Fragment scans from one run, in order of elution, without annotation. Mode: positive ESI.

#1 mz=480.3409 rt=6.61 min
m/z 308.3194   100%, 309.3230   25%, 326.3314   17%, 480.3397   10%, 154.9862   8%, 98.0648   6%, 172.9977   4%, 327.3351   4%, 98.9517   4%, 462.3304   4%

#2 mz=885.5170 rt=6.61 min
m/z 885.5173   100%, 527.2960   26%, 528.3000   9%, 825.4966   8%, 826.4989   4%, 871.4663   3%, 883.4993   2%, 381.1963   2%, 529.3047   2%, 437.2224   2%

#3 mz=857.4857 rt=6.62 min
m/z 857.4855   100%, 797.4644   10%, 798.4685   5%, 437.2212   2%, 407.2111   2%, 398.2032   2%, 799.4747   2%, 437.7225   1%, 407.7116   1%, 438.2257   1%

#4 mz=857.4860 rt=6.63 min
m/z 857.4869   100%, 797.4639   10%, 798.4679   5%, 799.4697   2%, 407.2077   2%, 528.3035   1%, 437.2201   1%, 398.2038   1%, 437.7236   1%, 482.3540   1%

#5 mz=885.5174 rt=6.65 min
m/z 885.5168   100%, 527.2960   35%, 528.3005   10%, 825.4954   5%, 807.4809   3%, 867.5069   3%, 826.5026   2%, 529.3030   2%, 509.2881   2%, 381.1944   2%

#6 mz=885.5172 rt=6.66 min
m/z 885.5167   100%, 527.2961   36%, 528.2996   11%, 825.4970   4%, 807.4864   3%, 867.5101   2%, 826.4966   2%, 509.2864   2%, 529.3045   2%, 510.2905   1%

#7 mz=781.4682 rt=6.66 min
m/z 781.4684   100%, 465.2571   31%, 466.2609   10%, 467.2711   6%, 393.1948   6%, 681.4131   3%, 709.4118   3%, 339.1830   3%, 710.4135   2%, 365.1990   2%

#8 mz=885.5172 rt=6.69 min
m/z 885.5172   100%, 527.2961   36%, 528.2992   12%, 825.4957   5%, 807.4861   3%, 826.4976   2%, 529.3019   2%, 867.5071   2%, 381.1959   2%, 808.4877   1%

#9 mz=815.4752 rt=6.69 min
m/z 815.4739   100%, 486.2906   1%, 175.0534   1%, 813.4664   1%, 489.2226   1%

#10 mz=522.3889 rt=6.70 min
m/z 184.0521   100%, 522.3893   95%, 104.0761   78%, 181.0053   34%, 124.9714   33%, 240.0836   32%, 86.0623   12%, 166.0399   8%, 185.0550   6%, 105.0806   6%

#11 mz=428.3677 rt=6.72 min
m/z 428.3676   100%, 84.9943   86%, 369.2917   19%, 144.0770   13%, 267.2537   4%, 370.2955   3%, 85.9976   3%, 95.0532   3%

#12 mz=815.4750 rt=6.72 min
m/z 815.4742   100%, 486.2911   4%, 175.0531   1%, 487.2982   1%, 813.4639   1%, 489.2194   1%, 349.2269   1%, 501.2232   1%

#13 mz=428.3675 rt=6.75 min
m/z 428.3677   100%, 84.9943   79%, 369.2920   20%, 144.0755   14%, 267.2526   4%, 85.9984   4%, 370.2917   3%, 345.1823   2%

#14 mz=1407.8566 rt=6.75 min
m/z 715.4204   100%, 716.4237   45%, 717.4273   12%, 399.2078   7%, 713.4064   7%, 714.4091   3%

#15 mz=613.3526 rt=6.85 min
m/z 553.3292   100%, 149.0708   100%, 121.0732   96%, 157.0767   94%, 145.0759   72%, 211.1291   71%, 223.1303   68%, 173.1102   67%, 171.0937   64%, 235.1314   64%

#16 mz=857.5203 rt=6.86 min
m/z 857.5212   100%, 527.2957   77%, 528.3002   31%, 529.3063   8%, 797.4647   6%, 353.2009   6%, 855.4762   6%, 482.3598   5%, 104.0762   4%, 391.2404   4%

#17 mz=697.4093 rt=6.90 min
m/z 697.4089   100%, 381.1964   47%, 339.1833   46%, 637.3874   25%, 321.1713   14%, 638.3887   13%, 382.1989   13%, 340.1880   11%, 639.3943   4%, 380.1891   3%

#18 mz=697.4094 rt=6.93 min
m/z 697.4092   100%, 637.3859   32%, 381.1967   25%, 339.1831   24%, 638.3903   14%, 340.1886   8%, 382.2006   7%, 593.3950   6%, 639.3922   4%, 321.1700   4%

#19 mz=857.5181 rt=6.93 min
m/z 857.5150   100%, 527.2964   22%, 528.3002   14%, 440.3118   5%, 797.4663   4%, 529.3060   3%, 798.4667   2%, 353.1997   2%, 441.3154   1%, 855.4771   1%

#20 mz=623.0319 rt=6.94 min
m/z 623.0322   100%, 540.0033   78%, 477.9851   28%, 558.0142   26%, 475.9893   19%, 393.9637   16%, 455.9836   16%, 331.9424   11%, 415.9680   10%, 413.9716   10%

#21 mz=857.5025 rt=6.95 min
m/z 857.4951   100%, 440.3116   29%, 527.2952   15%, 528.3021   12%, 797.4644   9%, 441.3143   7%, 798.4689   5%, 529.3051   3%, 442.3144   2%, 353.2001   2%

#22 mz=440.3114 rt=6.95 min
m/z 440.3113   100%, 376.3104   17%, 152.0432   9%, 360.3146   5%, 377.3142   4%, 425.2860   2%, 166.0600   2%, 194.0943   2%, 124.0079   2%, 362.2938   2%

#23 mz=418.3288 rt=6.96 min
m/z 354.3276   100%, 336.3162   47%, 355.3311   22%, 108.0172   13%, 337.3182   12%, 90.0045   4%

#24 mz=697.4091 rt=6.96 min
m/z 697.4090   100%, 637.3873   43%, 339.1824   23%, 381.1971   17%, 638.3903   14%, 340.1880   7%, 593.3982   6%, 440.3106   5%, 639.3976   5%, 655.3724   5%

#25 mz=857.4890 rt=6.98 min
m/z 857.4913   100%, 527.2958   23%, 440.3108   15%, 528.3016   14%, 797.4667   9%, 798.4699   5%, 441.3162   5%, 855.4711   4%, 529.3042   4%, 482.3573   3%

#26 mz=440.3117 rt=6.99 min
m/z 440.3112   100%, 376.3110   16%, 152.0437   9%, 360.3164   5%, 421.2619   4%, 377.3126   3%, 84.9935   3%, 425.2801   3%, 194.0938   3%, 362.2932   3%

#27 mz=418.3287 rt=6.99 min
m/z 354.3277   100%, 336.3166   46%, 355.3328   24%, 337.3177   12%, 108.0169   11%, 356.3396   6%, 90.0049   3%, 83.0514   3%

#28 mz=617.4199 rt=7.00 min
m/z 540.0034   100%, 617.4172   93%, 599.4084   77%, 133.0738   69%, 147.0914   66%, 171.0943   62%, 159.0931   58%, 135.0908   57%, 121.0723   56%, 600.4128   55%

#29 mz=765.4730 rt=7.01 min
m/z 765.4735   100%, 449.2613   31%, 450.2653   11%, 339.1840   9%, 681.4140   3%, 747.4620   3%, 365.2006   2%, 682.4164   2%, 748.4641   2%, 340.1866   2%

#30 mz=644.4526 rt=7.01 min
m/z 644.4522   100%, 104.0758   41%, 641.4175   14%, 132.0748   14%, 502.4953   12%, 520.5046   11%, 264.2549   8%, 642.4180   7%, 339.1815   6%, 518.4897   6%

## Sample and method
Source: Sarcophyton glaucum
Instrument: maXis
Material: soft coral tissue, dried
Extract: dichloromethane-methanol (1:1)
Genotype: clade F
Latitude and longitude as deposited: 7.54 N, 134.47 E
Method: C18 reverse phase, ESI positive, maXis
Data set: Sarcophyton coral samples from Palau
Tags: coral
Repository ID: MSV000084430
